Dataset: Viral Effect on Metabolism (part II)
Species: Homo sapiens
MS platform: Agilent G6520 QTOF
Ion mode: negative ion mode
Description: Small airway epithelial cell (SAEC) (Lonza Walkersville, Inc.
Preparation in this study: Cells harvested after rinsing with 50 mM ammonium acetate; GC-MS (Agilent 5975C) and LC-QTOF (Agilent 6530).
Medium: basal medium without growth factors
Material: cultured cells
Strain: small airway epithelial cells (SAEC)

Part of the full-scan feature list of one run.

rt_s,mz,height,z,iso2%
1710,268.153,2.4e3,-,-
1710,352.091,2.0e3,-,-
1710,271.227,1.7e3,-,-
1711,420.255,1.9e3,-,-
1711,157.034,1.7e3,-,-
1712,352.039,2.9e3,-,-
1712,254.076,2.0e3,-,-
1712,289.077,1.9e3,-,-
1712,569.218,1.8e3,-,-
1713,625.387,1.7e3,-,-
1714,176.932,2.3e3,-,-
1714,347.200,2.0e3,-,-
1714,223.029,1.9e3,-,-
1714,297.032,1.7e3,-,-
1715,462.285,1.8e3,-,-
1717,117.001,2.0e3,-,-
1718,269.245,2.2e3,-,-
1718,178.047,1.6e3,-,-
1719,575.278,2.1e3,-,-
1720,120.036,3.5e3,-,-
1720,474.282,2.0e3,-,-
1721,297.156,3.5e3,1,-
1721,341.028,1.8e3,-,-
1723,591.338,1.9e3,-,-
1724,263.047,3.2e3,-,-
1724,555.207,2.7e3,-,-
1724,446.275,2.1e3,-,-
1725,372.115,1.7e3,-,-
1726,307.020,2.4e3,-,-
1727,318.151,3.2e3,-,-
1727,327.018,1.8e3,-,-
1728,344.994,3.9e3,-,-
1729,254.078,1.8e3,-,-
1730,291.104,3.0e3,-,-
1730,277.052,1.7e3,-,-
1733,417.263,1.9e3,-,-
1734,489.302,2.1e3,-,-
1734,341.024,1.7e3,-,-
1734,445.281,1.6e3,-,-
1736,555.206,2.3e3,1,-
